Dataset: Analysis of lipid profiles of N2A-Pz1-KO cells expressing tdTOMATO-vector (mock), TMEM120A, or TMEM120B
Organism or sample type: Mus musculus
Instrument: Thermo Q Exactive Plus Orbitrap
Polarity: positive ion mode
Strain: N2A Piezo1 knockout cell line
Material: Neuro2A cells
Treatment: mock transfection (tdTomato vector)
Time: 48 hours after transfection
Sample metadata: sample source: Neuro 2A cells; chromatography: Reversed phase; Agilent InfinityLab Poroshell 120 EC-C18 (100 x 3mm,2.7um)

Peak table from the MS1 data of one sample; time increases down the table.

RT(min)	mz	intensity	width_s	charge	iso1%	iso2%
13.10	819.5928	1.8e5	9	-	-	-
13.10	857.5921	1.4e5	13	-	-	-
13.10	891.6135	1.3e5	11	-	-	-
13.11	802.5554	2.1e5	30	1	52	-
13.11	721.5446	8.5e4	11	-	-	-
13.12	782.5576	4.7e5	11	1	21	-
13.12	572.5027	2.3e5	11	-	-	-
13.12	589.5544	1.8e5	14	-	-	-
13.12	696.6408	1.2e5	8	-	-	-
13.12	846.6202	1.1e5	5	-	-	-
13.13	744.4922	1.5e5	8	-	-	-
13.13	802.5344	1.3e5	13	1	72	-
13.13	751.5457	9.4e4	3	-	-	-
13.13	812.5786	8.6e4	4	-	-	-
13.13	937.5751	8.4e4	7	-	-	-
13.13	705.9393	8.3e4	7	-	-	-
13.13	807.6567	3.4e5	7	1	49	27
13.13	737.6021	2.8e5	8	-	-	-
13.13	723.4919	1.1e5	10	-	-	-
13.13	727.5380	8.2e4	4	2	93	-
13.14	758.5582	6.6e5	13	-	-	-
13.14	912.5637	5.3e5	13	-	-	-
13.14	717.5269	4.3e5	7	2	86	-
13.14	793.6409	4.1e5	9	1	51	-
13.14	579.5338	3.2e5	13	1	56	-
13.14	652.6225	2.8e5	9	-	-	-
13.14	895.6083	2.7e5	16	-	-	-
13.14	768.5738	2.5e5	9	1	46	-
13.14	775.5659	2.2e5	17	-	-	-
13.14	409.4030	1.5e5	6	-	-	-
13.14	608.5589	9.3e4	12	-	-	-
13.14	357.3354	8.7e4	7	-	-	-
13.15	788.5750	4.1e5	9	1	63	-
13.15	830.5678	2.8e5	11	1	51	-
13.15	899.5987	1.5e5	12	1	49	-
13.15	614.5580	1.3e5	10	-	-	-
13.15	852.5718	1.1e5	20	-	-	-
13.15	714.4421	1.1e5	13	-	-	-
13.15	712.5234	8.7e4	7	-	-	-
13.16	764.5900	2.7e5	7	1	59	-
13.16	563.9149	9.0e4	89	-	-	-
13.16	840.6091	8.9e4	3	-	-	-
13.17	774.5624	4.6e5	13	-	-	-
13.17	760.6269	3.2e5	9	1	61	-
13.17	915.5947	2.4e5	7	-	-	-
13.17	877.5785	2.4e5	10	-	-	-
13.17	759.5618	1.1e5	7	-	-	-
13.17	729.0205	9.7e4	5	-	-	-
13.17	717.0487	9.6e4	8	-	-	-
13.18	416.3877	5.2e5	10	1	36	-
13.18	737.6385	5.1e5	9	-	-	-
13.18	792.5359	1.1e5	6	-	-	-
13.18	938.5785	9.7e4	5	-	-	-
13.19	710.5484	3.5e5	7	-	-	-
13.19	836.6355	9.6e4	4	-	-	-
13.19	796.5454	8.6e4	5	-	-	-
13.19	804.2308	8.3e4	8	-	-	-
13.19	369.3507	8.2e4	8	-	-	-
13.19	786.5703	7.6e4	4	-	-	-
13.19	777.5624	5.6e5	12	1	52	-
13.19	662.5101	3.8e5	12	-	-	-
13.19	746.5580	2.8e5	12	1	22	-
13.19	822.5626	2.3e5	9	-	-	-
13.19	511.4906	2.0e5	5	-	-	-
13.19	656.5679	1.7e5	12	-	-	-
13.19	682.6336	1.5e5	16	-	-	-
13.19	366.3358	1.2e5	11	-	-	-
13.19	653.6259	1.1e5	10	-	-	-
13.19	513.5062	1.1e5	11	-	-	-
13.19	478.3671	1.1e5	17	-	-	-
13.21	799.5439	2.4e5	10	-	-	-
13.21	767.5245	1.3e5	12	-	-	-
13.21	725.5109	1.1e5	10	-	-	-
13.21	766.5360	1.1e5	3	-	-	-
13.21	1093.7331	9.5e4	3	-	-	-
13.21	368.2636	8.9e4	7	-	-	-
13.21	764.5570	8.5e4	7	-	-	-
13.21	812.5204	8.4e4	5	-	-	-
13.22	731.0380	4.6e5	4	-	-	-
13.22	729.0550	1.9e5	5	-	-	-
13.22	916.5978	1.6e5	8	-	-	-
13.22	891.6783	9.8e4	5	-	-	-
13.22	896.6171	8.8e4	14	-	-	-
13.22	741.5594	8.7e4	12	-	-	-
13.23	664.4899	2.9e5	13	-	-	-
13.23	502.4457	2.2e5	12	-	-	-
13.23	702.5782	1.8e5	9	-	-	-
13.23	492.4765	1.3e5	10	-	-	-
13.23	816.6096	1.0e5	11	-	-	-
13.23	325.3093	8.4e4	9	-	-	-
13.24	933.6240	4.8e5	13	-	-	-
13.24	510.4873	4.2e5	10	-	-	-
13.24	736.5826	3.5e5	9	1	34	-
13.24	822.5837	2.6e5	17	-	-	-
13.24	512.5028	2.4e5	13	-	-	-
13.24	820.6608	2.4e5	13	1	38	-
13.24	724.5481	2.3e5	10	-	-	-
13.24	682.5595	1.6e5	6	-	-	-
13.24	701.5111	1.5e5	13	-	-	-
13.24	740.5112	1.2e5	6	-	-	-
